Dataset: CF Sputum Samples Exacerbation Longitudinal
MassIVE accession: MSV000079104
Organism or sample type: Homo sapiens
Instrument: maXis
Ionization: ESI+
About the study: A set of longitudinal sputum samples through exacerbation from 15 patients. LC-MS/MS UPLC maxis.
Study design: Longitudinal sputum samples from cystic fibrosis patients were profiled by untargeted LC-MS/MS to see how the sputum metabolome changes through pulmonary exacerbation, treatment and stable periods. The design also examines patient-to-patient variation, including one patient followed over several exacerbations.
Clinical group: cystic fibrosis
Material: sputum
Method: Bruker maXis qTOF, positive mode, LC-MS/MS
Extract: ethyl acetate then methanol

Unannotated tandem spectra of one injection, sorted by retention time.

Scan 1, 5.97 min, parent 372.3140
|mass|Height|
|---:|---:|
|329.8904|1000|
|354.8905|869|
|224.1196|584|
|223.9200|533|
|144.1030|525|
|260.1419|511|
|85.0297|482|
|86.0346|482|
|328.3270|482|
|312.1028|474|
|247.8708|460|
|324.3722|460|
|109.1027|453|
|123.1194|453|
|274.9027|453|
|288.8958|453|
|230.2117|445|
|320.8859|445|
|233.8982|431|
|339.3373|431|
|137.1473|416|
|192.1879|416|

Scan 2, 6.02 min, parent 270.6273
|mass|Height|
|---:|---:|
|136.9308|1000|
|188.9215|848|
|192.9576|729|
|226.0155|729|
|154.9446|687|
|178.0529|576|
|201.9092|576|
|201.0759|551|
|233.0528|551|
|195.0708|542|
|118.9210|525|
|250.9524|525|
|106.0724|517|
|228.9744|491|
|122.9495|483|
|202.0563|475|
|245.0853|475|
|248.1215|475|
|150.9350|466|
|153.0201|466|
|141.0317|458|
|210.9731|458|

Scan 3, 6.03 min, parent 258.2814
|mass|Height|
|---:|---:|
|234.9408|1000|
|200.9251|956|
|236.9486|798|
|235.9359|566|
|256.3014|532|
|252.9531|478|
|250.9478|424|
|214.9347|414|
|118.9225|355|
|204.9721|345|
|211.9776|340|
|143.0360|335|
|173.9236|325|
|123.0400|320|
|170.9652|315|
|199.9908|315|
|235.0014|296|
|214.0749|291|
|220.9459|291|
|198.9198|286|
|210.9416|286|
|217.9333|271|

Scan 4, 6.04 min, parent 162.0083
|mass|Height|
|---:|---:|
|106.9634|1000|
|107.0750|514|
|133.9820|500|
|131.0518|493|
|134.9444|480|
|134.1006|453|
|154.9591|446|
|124.9718|432|
|132.0539|419|
|121.0633|399|
|107.0482|392|
|148.1120|358|
|138.9526|297|
|120.9626|277|
|145.0789|277|
|119.0919|263|
|135.1062|257|
|129.0523|122|
|104.0062|74|

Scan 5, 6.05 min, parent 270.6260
|mass|Height|
|---:|---:|
|133.0667|1000|
|135.0800|875|
|154.9987|750|
|136.9299|695|
|136.0865|680|
|238.9474|609|
|157.0486|602|
|120.0363|570|
|207.9806|570|
|199.9205|562|
|222.9324|555|
|210.9734|508|
|176.9604|500|
|112.9930|492|
|201.9064|492|
|229.9219|492|
|168.0992|484|
|221.9291|477|
|241.0717|477|
|174.9172|469|
|202.0450|469|
|121.0962|461|

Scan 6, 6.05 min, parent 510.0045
|mass|Height|
|---:|---:|
|184.0781|1000|
|370.8981|697|
|437.8207|590|
|391.1503|524|
|462.1655|500|
|107.0874|484|
|395.4762|484|
|402.9958|484|
|414.2561|484|
|450.9731|475|
|327.1525|467|
|451.9626|434|
|331.2147|426|
|481.0124|426|
|410.9694|410|
|454.1272|410|
|244.1344|402|
|337.2691|394|
|418.8541|394|
|451.3409|394|
|388.8946|385|
|479.1547|385|

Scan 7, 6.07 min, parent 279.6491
|mass|Height|
|---:|---:|
|104.1069|1000|
|184.0755|650|
|112.9913|578|
|162.0116|294|
|250.1112|248|
|224.9427|244|
|162.0775|241|
|198.9326|241|
|125.0134|238|
|188.0034|231|
|197.0465|228|
|109.0986|224|
|241.0964|221|
|258.8691|221|
|148.0394|214|
|181.0262|214|
|212.9140|208|
|228.9860|208|
|95.0848|205|
|203.9363|205|
|225.0860|205|
|192.9581|201|

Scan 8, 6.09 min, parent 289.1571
|mass|Height|
|---:|---:|
|174.9006|1000|
|159.0663|975|
|212.9262|963|
|229.9309|901|
|201.8951|876|
|154.9444|864|
|211.9081|815|
|214.9172|790|
|177.9626|778|
|181.8948|778|
|196.9236|766|
|96.0810|741|
|172.9513|741|
|117.0676|729|
|195.9139|729|
|147.1206|716|
|241.9315|716|
|216.9263|704|
|160.9267|691|
|184.0850|691|
|230.9914|691|
|242.9324|691|

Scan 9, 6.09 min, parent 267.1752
|mass|Height|
|---:|---:|
|98.9854|1000|
|191.9479|133|
|110.9754|131|
|230.9340|128|
|140.0573|124|
|182.9512|114|
|231.9301|111|
|202.9258|109|
|168.1431|107|
|154.9442|105|
|187.8970|104|
|203.9135|104|
|118.9182|100|
|122.0420|100|
|189.0417|100|
|102.9251|98|
|217.9417|97|
|232.8311|95|
|135.0831|93|
|128.9935|92|
|158.9684|86|
|243.9385|86|

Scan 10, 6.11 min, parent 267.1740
|mass|Height|
|---:|---:|
|98.9850|1000|
|154.9665|304|
|248.9592|304|
|219.9176|277|
|239.9328|273|
|162.0420|261|
|101.9542|235|
|179.0901|231|
|231.9361|231|
|194.9096|227|
|190.9016|223|
|229.8525|219|
|240.9358|219|
|132.0471|215|
|254.9296|212|
|136.9321|208|
|154.9442|208|
|204.9408|200|
|191.9424|196|
|244.9560|196|
|133.0667|192|
|139.0112|192|

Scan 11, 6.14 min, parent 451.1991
|mass|Height|
|---:|---:|
|405.1667|1000|
|351.1388|793|
|311.8919|683|
|331.8851|627|
|301.1604|580|
|304.9020|571|
|258.8819|508|
|370.2072|508|
|406.1679|508|
|328.3920|500|
|336.8526|500|
|379.0126|492|
|392.2375|492|
|340.2398|476|
|302.2009|468|
|163.0137|460|
|446.8606|460|
|369.1497|452|
|278.9298|421|
|316.8532|421|
|407.1667|421|
|187.1529|413|

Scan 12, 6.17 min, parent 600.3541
|mass|Height|
|---:|---:|
|516.3115|1000|
|188.0947|301|
|276.0638|273|
|517.3237|239|
|238.1082|232|
|512.4661|228|
|122.0600|225|
|470.8420|221|
|197.1331|211|
|242.0089|211|
|339.2903|211|
|466.8107|211|
|254.9487|208|
|202.0224|201|
|475.2203|194|
|134.0627|190|
|184.0728|190|
|362.3116|190|
|503.1468|183|
|140.0809|180|
|152.0717|180|
|206.0977|180|

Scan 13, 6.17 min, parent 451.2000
|mass|Height|
|---:|---:|
|313.2744|1000|
|423.1744|583|
|369.1378|450|
|318.8566|434|
|351.1592|428|
|337.3861|390|
|363.8817|385|
|122.0266|368|
|385.1279|368|
|347.4100|363|
|404.8677|357|
|363.4035|352|
|356.2421|346|
|417.9219|346|
|232.9344|335|
|290.9290|335|
|393.1801|335|
|331.2256|313|
|376.0158|313|
|404.4794|313|
|154.9467|308|
|323.2370|308|

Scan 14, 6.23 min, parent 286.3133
|mass|Height|
|---:|---:|
|268.3018|1000|
|270.9209|592|
|225.9019|351|
|140.9585|346|
|102.0909|322|
|136.9318|313|
|215.8841|299|
|178.9276|294|
|119.0137|289|
|138.9689|275|
|134.9444|261|
|170.9652|261|
|116.9277|256|
|129.1021|256|
|234.0657|256|
|122.9384|242|
|216.9347|242|
|226.9200|242|
|270.9638|242|
|184.0755|237|
|280.9477|237|
|118.9225|228|

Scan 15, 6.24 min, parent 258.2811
|mass|Height|
|---:|---:|
|136.9342|1000|
|236.9528|667|
|200.9267|634|
|154.9443|423|
|234.9678|345|
|218.9380|321|
|200.9500|293|
|143.0860|264|
|230.9400|264|
|185.1328|256|
|234.9430|256|
|173.9237|252|
|177.9254|232|
|212.9215|228|
|133.0621|224|
|217.9358|224|
|182.9135|207|
|198.9202|207|
|254.9580|207|
|238.9474|203|
|118.9203|199|
|195.9641|199|

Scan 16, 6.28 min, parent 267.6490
|mass|Height|
|---:|---:|
|134.9420|1000|
|231.9258|937|
|112.9918|927|
|212.9548|800|
|158.0389|700|
|223.1137|627|
|239.9421|618|
|210.9560|609|
|232.9374|582|
|233.2352|573|
|222.9354|563|
|254.2913|563|
|98.9761|527|
|152.9521|527|
|104.1055|500|
|197.0549|491|
|124.0443|482|
|146.9951|482|
|187.0576|473|
|207.0316|473|
|203.1016|464|
|206.8999|464|

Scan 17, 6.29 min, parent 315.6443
|mass|Height|
|---:|---:|
|212.2381|1000|
|186.9254|422|
|184.0742|404|
|158.0489|395|
|250.9446|395|
|251.9261|318|
|270.2283|318|
|197.1667|305|
|270.9113|305|
|197.9723|301|
|231.9025|301|
|268.9106|292|
|232.9246|278|
|276.8927|269|
|242.9076|265|
|248.9348|260|
|131.0040|256|
|272.3053|251|
|299.2071|251|
|199.0519|247|
|229.1982|242|
|260.9225|242|

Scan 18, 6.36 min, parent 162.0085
|mass|Height|
|---:|---:|
|134.0995|1000|
|133.9797|911|
|132.0471|822|
|134.9407|767|
|124.9747|733|
|106.9638|711|
|118.0689|656|
|142.9907|656|
|115.9699|633|
|152.9539|600|
|149.1165|522|
|133.0759|511|
|145.0807|511|
|122.9495|500|
|147.1061|500|
|101.9824|467|
|105.0561|411|
|146.0869|311|
|135.1039|244|
|138.9572|122|
|151.1673|111|

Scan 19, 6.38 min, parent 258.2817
|mass|Height|
|---:|---:|
|236.9476|1000|
|234.9404|990|
|200.9282|770|
|198.9175|495|
|196.9404|377|
|102.9292|338|
|174.9409|338|
|209.9570|333|
|199.9120|328|
|254.8756|328|
|218.9384|314|
|177.8962|309|
|194.9151|309|
|201.9262|309|
|118.9215|299|
|154.9269|299|
|166.9350|289|
|182.9862|289|
|216.9304|289|
|254.9579|289|
|133.9777|270|
|212.9262|270|

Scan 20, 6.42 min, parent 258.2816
|mass|Height|
|---:|---:|
|236.9483|1000|
|218.9377|772|
|200.9271|517|
|216.9338|427|
|234.9490|412|
|164.9608|308|
|212.9243|308|
|142.9860|299|
|129.0297|294|
|118.9225|284|
|235.9359|284|
|104.1099|280|
|136.9321|280|
|222.9324|280|
|219.9383|275|
|134.9420|256|
|215.9630|256|
|254.9643|256|
|210.9271|251|
|169.0812|246|
|184.0701|246|
|192.9584|246|

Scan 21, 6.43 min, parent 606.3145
|mass|Height|
|---:|---:|
|104.1082|1000|
|560.3405|554|
|504.2761|523|
|445.1973|485|
|475.3504|461|
|300.0597|438|
|330.9323|415|
|606.3118|377|
|413.2764|369|
|531.0630|362|
|420.8074|354|
|453.2413|354|
|499.7908|354|
|503.8881|354|
|183.1532|346|
|488.8352|323|
|501.2290|315|
|498.7947|308|
|506.8185|308|
|560.2952|308|
|475.2260|300|
|484.3135|300|

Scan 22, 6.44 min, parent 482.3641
|mass|Height|
|---:|---:|
|104.1080|1000|
|184.0734|682|
|125.0015|380|
|482.3690|336|
|240.1045|259|
|372.8541|173|
|323.8742|159|
|113.1305|155|
|319.8182|155|
|166.0609|146|
|319.1210|136|
|480.3541|132|
|465.3542|123|
|356.8396|120|
|394.8788|120|
|157.1020|118|
|451.1506|118|
|173.0246|116|
|181.0296|116|
|209.0497|116|
|196.9152|114|
|470.1491|114|

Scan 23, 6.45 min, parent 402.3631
|mass|Height|
|---:|---:|
|283.2656|1000|
|284.2708|223|
|295.1979|134|
|230.9854|88|
|104.1077|79|
|379.1793|71|
|338.9063|69|
|184.0701|68|
|296.9101|68|
|313.8386|68|
|337.8934|68|
|331.8597|66|
|337.3934|66|
|238.8612|65|
|249.0440|63|
|358.3864|63|
|132.0997|61|
|133.0644|61|
|136.9330|61|
|278.8700|60|
|319.1957|60|
|311.8919|58|

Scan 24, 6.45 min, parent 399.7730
|mass|Height|
|---:|---:|
|283.2663|1000|
|339.2274|228|
|357.1541|153|
|287.0147|131|
|346.9761|131|
|360.0763|129|
|359.8762|125|
|298.9162|120|
|332.2079|120|
|347.0651|116|
|348.8730|114|
|223.9051|110|
|226.1083|110|
|343.2198|110|
|322.2149|108|
|180.9646|107|
|264.8787|107|
|320.0745|105|
|320.8860|105|
|129.0681|103|
|290.1589|103|
|336.8745|103|

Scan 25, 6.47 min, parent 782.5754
|mass|Height|
|---:|---:|
|184.0755|1000|
|782.5833|652|
|723.5024|333|
|562.4200|329|
|661.7141|310|
|368.9293|305|
|619.7598|295|
|569.1706|281|
|635.1690|271|
|392.8605|252|
|522.7214|252|
|219.0331|238|
|656.4506|238|
|545.3433|233|
|256.1194|229|
|628.7301|224|
|665.6919|224|
|578.5195|219|
|599.5103|219|
|724.4979|219|
|720.0694|205|
|624.3662|200|

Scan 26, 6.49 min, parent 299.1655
|mass|Height|
|---:|---:|
|186.9236|1000|
|158.9311|926|
|140.9278|611|
|131.0222|602|
|212.9262|602|
|275.9133|602|
|260.9000|574|
|95.0867|546|
|173.0952|546|
|213.8885|537|
|210.9700|509|
|176.9366|472|
|217.9006|472|
|227.8954|472|
|269.9262|472|
|102.9251|463|
|234.9037|463|
|281.9293|454|
|172.8649|444|
|199.8979|444|
|164.9148|435|
|104.1117|426|

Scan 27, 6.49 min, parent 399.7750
|mass|Height|
|---:|---:|
|341.2699|1000|
|239.2364|486|
|339.2253|471|
|321.2179|402|
|283.2683|362|
|327.2317|293|
|366.8603|290|
|319.2028|272|
|291.0444|264|
|311.8814|264|
|96.0459|261|
|340.9009|261|
|125.0037|257|
|357.2401|250|
|397.8703|250|
|257.2501|246|
|144.1043|243|
|352.9890|243|
|194.9290|239|
|239.8989|239|
|387.3847|232|
|272.9264|228|

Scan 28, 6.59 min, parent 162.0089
|mass|Height|
|---:|---:|
|141.9621|1000|
|106.9659|595|
|145.0783|559|
|134.9410|549|
|120.0821|532|
|107.0771|487|
|135.1041|478|
|122.9517|459|
|134.0979|459|
|140.0314|423|
|122.0178|396|
|124.0199|396|
|116.9342|387|
|159.0965|324|
|119.9644|315|
|124.9725|153|

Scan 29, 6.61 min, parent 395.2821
|mass|Height|
|---:|---:|
|395.2806|1000|
|306.9139|277|
|231.9331|238|
|330.9033|238|
|222.0122|218|
|295.8959|212|
|261.1540|202|
|340.4124|202|
|368.8758|202|
|349.8849|199|
|275.9332|195|
|334.2096|195|
|267.1736|182|
|372.9117|182|
|372.4238|179|
|374.2619|179|
|193.0911|173|
|305.2148|169|
|331.2309|169|
|381.2826|169|
|393.2110|169|
|322.9043|166|

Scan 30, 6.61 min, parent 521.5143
|mass|Height|
|---:|---:|
|498.4911|1000|
|424.4692|647|
|395.4826|613|
|442.4844|571|
|454.1654|546|
|424.8277|529|
|507.5144|529|
|433.4881|521|
|474.8098|513|
|480.4931|504|
|184.0747|487|
|257.2513|445|
|466.7978|437|
|438.8332|428|
|451.9837|420|
|332.8829|403|
|519.2463|403|
|364.8618|395|
|393.4840|395|
|466.3293|395|
|481.2350|395|
|384.2730|386|

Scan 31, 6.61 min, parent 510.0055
|mass|Height|
|---:|---:|
|508.3844|1000|
|507.3185|810|
|104.1083|746|
|339.2950|667|
|378.8422|571|
|406.8965|563|
|281.8959|532|
|402.8560|532|
|331.1133|516|
|439.9805|516|
|436.7428|500|
|388.9007|492|
|431.8695|492|
|424.1945|476|
|470.2829|476|
|468.8640|468|
|184.0712|444|
|340.7650|437|
|494.4926|428|
|193.0828|421|
|337.2070|421|
|227.1959|413|

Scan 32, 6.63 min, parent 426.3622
|mass|Height|
|---:|---:|
|337.2253|1000|
|426.3602|703|
|367.2759|567|
|339.1320|500|
|135.1201|473|
|372.8464|473|
|389.0003|446|
|416.2920|446|
|151.1502|439|
|165.1603|439|
|214.9172|426|
|325.2366|426|
|385.4756|426|
|112.9866|419|
|282.3472|419|
|356.9373|419|
|233.0741|412|
|322.0537|412|
|348.9251|412|
|220.9400|406|
|265.2610|406|
|222.0863|399|

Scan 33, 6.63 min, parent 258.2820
|mass|Height|
|---:|---:|
|236.9508|1000|
|200.9283|863|
|234.9416|642|
|254.9561|515|
|252.9524|490|
|218.9344|436|
|219.9383|387|
|185.9026|358|
|237.9521|343|
|162.9528|338|
|198.9227|323|
|241.9563|319|
|182.9162|314|
|238.9504|314|
|175.0383|309|
|235.9401|304|
|222.9294|294|
|229.9460|294|
|232.9678|294|
|216.9279|289|
|116.9342|284|
|139.0065|279|

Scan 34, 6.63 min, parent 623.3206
|mass|Height|
|---:|---:|
|283.0221|1000|
|341.3090|996|
|623.3159|845|
|265.0137|715|
|176.9915|540|
|443.2608|485|
|282.8356|355|
|292.9318|335|
|445.2603|330|
|575.1163|320|
|357.0727|290|
|455.2306|285|
|285.2742|270|
|381.3059|240|
|442.2920|240|
|203.0493|235|
|284.0385|235|
|357.0460|230|
|184.0728|220|
|211.2134|220|
|461.2745|220|
|562.4294|220|

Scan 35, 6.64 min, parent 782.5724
|mass|Height|
|---:|---:|
|184.0764|1000|
|782.5689|853|
|723.6359|440|
|515.3038|359|
|135.0045|342|
|668.3030|326|
|724.4960|315|
|648.2921|304|
|606.7783|288|
|570.8336|283|
|563.5580|277|
|652.6878|277|
|603.5568|255|
|185.0773|239|
|308.2997|234|
|723.5367|234|
|465.2254|228|
|725.5244|228|
|338.2677|217|
|576.5251|217|
|596.4637|217|
|599.5302|217|

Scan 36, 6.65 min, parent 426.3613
|mass|Height|
|---:|---:|
|426.3616|1000|
|149.1359|494|
|240.0334|428|
|121.0990|412|
|184.0719|393|
|163.1459|385|
|336.9147|343|
|265.2545|339|
|373.2462|323|
|144.1033|315|
|135.1201|311|
|368.2964|292|
|300.9059|284|
|123.9689|269|
|85.0388|265|
|111.0844|265|
|138.1303|265|
|352.8783|257|
|125.0014|253|
|129.0925|245|
|325.2366|245|
|345.2100|245|

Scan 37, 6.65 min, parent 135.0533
|mass|Height|
|---:|---:|
|121.0872|1000|
|113.0290|517|
|120.0821|415|
|116.9299|401|
|98.9543|388|
|106.0651|374|
|122.0947|354|
|124.9711|326|
|119.0636|259|

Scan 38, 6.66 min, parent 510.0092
|mass|Height|
|---:|---:|
|508.3774|1000|
|104.1110|569|
|468.3169|507|
|444.7859|446|
|441.7606|360|
|450.0522|360|
|439.7926|355|
|469.2671|346|
|480.7461|284|
|507.2442|284|
|301.1387|280|
|388.8864|280|
|459.7769|270|
|323.0545|261|
|425.7947|256|
|432.9330|256|
|426.8178|251|
|469.8083|251|
|493.0332|251|
|184.0701|246|
|367.3293|246|
|377.9015|246|

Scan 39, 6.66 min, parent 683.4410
|mass|Height|
|---:|---:|
|683.4366|1000|
|448.4071|165|
|633.1492|147|
|501.8307|137|
|476.0276|135|
|319.1957|130|
|545.3619|125|
|318.8509|120|
|373.0117|117|
|510.7554|117|
|531.7558|117|
|321.2042|112|
|400.2119|112|
|130.0513|110|
|639.7214|110|
|190.0007|105|
|599.1303|100|
|209.1187|97|
|639.2682|97|
|545.7617|95|
|520.2354|92|
|547.1573|92|

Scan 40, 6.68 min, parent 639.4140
|mass|Height|
|---:|---:|
|639.4124|1000|
|292.8909|131|
|511.0928|122|
|291.1666|120|
|502.8066|120|
|446.8365|117|
|466.8537|117|
|574.7918|117|
|165.0529|110|
|384.8389|108|
|373.0347|106|
|406.8685|106|
|486.8835|106|
|543.1147|106|
|545.0261|103|
|296.8792|101|
|328.0855|101|
|184.0728|99|
|491.3510|99|
|511.8085|99|
|293.0102|96|
|559.1022|94|

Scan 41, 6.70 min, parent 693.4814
|mass|Height|
|---:|---:|
|693.4828|1000|
|286.8394|100|
|534.8029|98|
|327.9521|89|
|559.2857|84|
|625.4160|82|
|502.7629|77|
|648.7634|77|
|466.3550|70|
|184.0863|68|
|518.9515|68|
|675.0185|68|
|413.2683|65|
|656.2518|62|
|107.9665|61|
|568.7528|61|
|578.7350|61|
|456.5521|60|
|591.7293|60|
|301.1328|58|
|197.0269|56|
|415.2004|54|

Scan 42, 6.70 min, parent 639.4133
|mass|Height|
|---:|---:|
|639.4132|1000|
|464.4402|112|
|503.9238|105|
|173.0246|98|
|337.2801|84|
|251.1244|82|
|594.3755|82|
|327.2317|81|
|487.7973|79|
|575.7465|79|
|544.2656|76|
|552.6410|76|
|494.8068|75|
|578.3329|75|
|513.7779|74|
|532.7843|74|
|522.7805|71|
|223.1286|69|
|364.2766|69|
|637.3075|69|
|451.3747|67|
|548.9557|67|

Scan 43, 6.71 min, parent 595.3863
|mass|Height|
|---:|---:|
|595.3867|1000|
|239.2428|101|
|139.0745|82|
|387.8589|81|
|314.2089|79|
|199.0912|73|
|307.2383|73|
|395.2783|73|
|252.8715|71|
|214.0865|69|
|104.1056|68|
|513.3089|67|
|287.1428|64|
|344.9290|63|
|201.1266|62|
|410.8242|62|
|592.8627|60|
|534.7844|58|
|399.2530|57|
|489.2665|57|
|587.2645|57|
|347.1689|55|

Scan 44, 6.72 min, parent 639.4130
|mass|Height|
|---:|---:|
|639.4130|1000|
|500.7791|120|
|301.1466|117|
|339.3153|117|
|140.1468|108|
|482.8124|105|
|504.3617|96|
|427.6612|93|
|354.9398|91|
|548.2379|83|
|430.7948|81|
|504.2813|80|
|498.8125|76|
|526.8063|76|
|594.3658|71|
|184.0782|69|
|496.7877|69|
|283.0398|68|
|464.8777|68|
|528.7723|68|
|476.9182|66|
|364.2804|64|

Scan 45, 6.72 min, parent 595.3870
|mass|Height|
|---:|---:|
|595.3879|1000|
|561.4811|67|
|118.0841|55|
|249.1100|53|
|354.8835|51|
|593.4104|51|
|201.1295|50|
|563.4069|47|
|479.3421|45|
|424.4857|44|
|592.3443|43|
|494.2271|41|
|520.8121|40|
|593.2892|40|
|528.3030|39|
|339.2383|38|
|346.8612|36|
|464.8306|36|
|345.1915|35|
|439.8719|35|
|521.0755|35|
|437.7957|34|

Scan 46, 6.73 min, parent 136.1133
|mass|Height|
|---:|---:|
|121.0899|1000|
|118.9290|526|
|136.1110|505|
|120.0819|351|
|134.0993|351|
|116.9315|325|
|106.0673|320|
|100.9519|289|
|117.0612|268|
|120.0996|268|
|108.0824|263|
|121.1159|108|
|117.8982|88|

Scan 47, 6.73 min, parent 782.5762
|mass|Height|
|---:|---:|
|184.0762|1000|
|782.5837|570|
|146.9794|375|
|599.5164|361|
|779.6570|231|
|566.7659|224|
|600.4951|217|
|271.1079|213|
|125.0014|202|
|528.8181|188|
|738.2279|188|
|596.7845|184|
|640.7688|184|
|577.5216|177|
|632.6886|159|
|670.8109|159|
|362.3041|155|
|166.0618|152|
|387.2946|148|
|391.3078|148|
|395.2863|148|
|578.5530|148|

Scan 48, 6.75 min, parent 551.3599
|mass|Height|
|---:|---:|
|551.3612|1000|
|117.9608|76|
|402.7761|73|
|341.3089|69|
|462.2982|69|
|425.2199|68|
|487.8061|64|
|490.8261|57|
|343.3194|55|
|410.7637|53|
|423.3138|53|
|498.5103|53|
|133.9682|52|
|256.0366|52|
|302.0729|52|
|216.9908|51|
|469.7608|51|
|478.7192|51|
|293.1294|50|
|344.8256|50|
|494.0014|50|
|397.8306|49|

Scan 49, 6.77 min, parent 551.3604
|mass|Height|
|---:|---:|
|551.3607|1000|
|485.8213|112|
|463.2143|101|
|341.1398|98|
|177.1696|95|
|476.9529|92|
|158.9634|91|
|458.3271|89|
|441.3257|88|
|111.0446|84|
|504.7998|83|
|389.8564|81|
|527.3317|81|
|445.8694|80|
|478.3622|78|
|492.8741|78|
|179.1034|77|
|331.1821|77|
|343.3268|77|
|467.7959|75|
|380.2186|72|
|473.8286|72|

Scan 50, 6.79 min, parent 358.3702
|mass|Height|
|---:|---:|
|358.3718|1000|
|340.3578|209|
|106.0880|126|
|266.9395|126|
|193.8773|122|
|295.8993|117|
|300.8838|116|
|224.8591|114|
|335.8853|112|
|311.8990|111|
|259.8723|107|
|214.9960|106|
|278.9377|106|
|180.7906|102|
|123.1172|99|
|270.9179|99|
|184.0741|94|
|308.1215|94|
|294.9210|92|
|302.8863|92|
|280.8943|90|
|279.8680|87|

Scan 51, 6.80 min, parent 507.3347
|mass|Height|
|---:|---:|
|507.3339|1000|
|388.8895|136|
|473.8373|131|
|308.1006|120|
|469.1658|116|
|104.1056|114|
|433.2123|109|
|381.1956|105|
|441.0164|105|
|368.8873|103|
|446.8323|103|
|370.8893|100|
|371.8402|100|
|463.2871|100|
|294.9108|98|
|345.2248|98|
|477.9052|96|
|504.3304|96|
|382.8153|94|
|440.9537|94|
|354.8948|92|
|274.8928|90|

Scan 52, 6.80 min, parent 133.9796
|mass|Height|
|---:|---:|
|121.0908|1000|
|115.0523|213|
|117.0633|201|
|128.9890|193|
|120.0756|157|
|129.0048|106|

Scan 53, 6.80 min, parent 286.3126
|mass|Height|
|---:|---:|
|180.9004|1000|
|198.9059|1000|
|160.9241|845|
|244.9217|810|
|208.9374|798|
|230.9279|774|
|196.9515|655|
|242.9231|619|
|278.9464|619|
|260.9353|607|
|210.9098|595|
|252.9348|583|
|216.9205|571|
|271.1210|560|
|125.9333|548|
|236.9090|524|
|157.0147|500|
|270.9441|500|
|284.3304|476|
|156.8926|452|
|154.9418|440|
|282.8557|440|

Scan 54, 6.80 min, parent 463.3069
|mass|Height|
|---:|---:|
|463.3051|1000|
|461.3871|127|
|398.0410|114|
|322.8650|112|
|290.9018|111|
|385.8469|109|
|334.9012|101|
|375.8460|100|
|363.9007|96|
|377.8666|95|
|125.0593|92|
|348.8284|92|
|127.0367|89|
|256.8876|89|
|311.1508|89|
|328.9295|84|
|204.0216|82|
|292.9080|81|
|320.1244|81|
|288.8349|79|
|294.3164|79|
|344.8773|79|

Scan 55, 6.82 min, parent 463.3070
|mass|Height|
|---:|---:|
|463.3068|1000|
|420.0280|163|
|212.1138|140|
|287.0754|140|
|347.8664|136|
|316.9135|132|
|423.2318|127|
|433.8445|125|
|154.9492|123|
|203.1640|121|
|400.3035|121|
|157.1270|117|
|180.9512|117|
|345.9167|117|
|369.3690|117|
|304.3324|115|
|383.1385|115|
|356.8396|113|
|309.8602|110|
|358.8499|108|
|401.1601|108|
|330.8997|106|

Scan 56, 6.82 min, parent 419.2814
|mass|Height|
|---:|---:|
|419.2767|1000|
|339.2238|489|
|305.9385|273|
|298.8646|261|
|110.9775|258|
|340.2508|250|
|261.8813|246|
|316.2265|246|
|361.1458|239|
|258.0468|235|
|355.8553|231|
|369.2734|227|
|139.0323|224|
|219.0685|224|
|295.1945|224|
|306.9732|220|
|321.2181|216|
|367.1959|216|
|302.8932|212|
|313.2057|212|
|331.2151|212|
|284.2666|205|

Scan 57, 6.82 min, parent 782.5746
|mass|Height|
|---:|---:|
|184.0739|1000|
|782.5810|684|
|146.9807|555|
|723.4932|363|
|125.0037|311|
|599.5347|278|
|583.7875|267|
|599.4972|253|
|600.5104|190|
|724.5018|179|
|578.5485|176|
|507.3877|165|
|162.0749|162|
|526.3130|159|
|664.7115|151|
|780.1350|151|
|723.5342|146|
|626.0333|143|
|104.1056|135|
|185.1328|135|
|643.7648|135|
|704.6917|129|

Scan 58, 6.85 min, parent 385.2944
|mass|Height|
|---:|---:|
|385.2964|1000|
|321.2078|163|
|324.3372|146|
|337.2070|133|
|332.2405|104|
|331.2187|101|
|292.9114|100|
|331.3958|94|
|341.0957|91|
|318.8767|89|
|340.3426|89|
|180.9593|88|
|217.9858|88|
|297.9020|88|
|346.2276|88|
|136.9341|87|
|294.2310|87|
|339.2200|87|
|305.2392|85|
|303.1877|82|
|313.2072|81|
|290.9052|78|

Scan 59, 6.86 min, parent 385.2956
|mass|Height|
|---:|---:|
|385.2964|1000|
|311.2034|112|
|257.0822|102|
|374.8782|102|
|252.8746|99|
|308.9115|99|
|337.3715|96|
|306.9140|92|
|335.9036|86|
|337.2216|83|
|313.1409|80|
|268.3004|77|
|295.1980|77|
|345.2248|77|
|192.9612|75|
|286.8798|75|
|318.2364|75|
|250.9478|74|
|296.8895|74|
|339.2310|74|
|163.0163|71|
|168.0502|71|

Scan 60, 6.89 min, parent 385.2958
|mass|Height|
|---:|---:|
|385.2930|1000|
|295.1934|673|
|239.9390|596|
|325.8794|500|
|299.9011|461|
|192.9584|442|
|237.0836|429|
|313.2003|423|
|297.1022|417|
|319.2099|397|
|383.3061|391|
|311.0033|365|
|190.0528|359|
|245.0775|359|
|310.8805|359|
|313.2254|359|
|350.8721|353|
|264.2766|346|
|180.9673|340|
|221.2211|340|
|223.1494|340|
|280.9177|340|
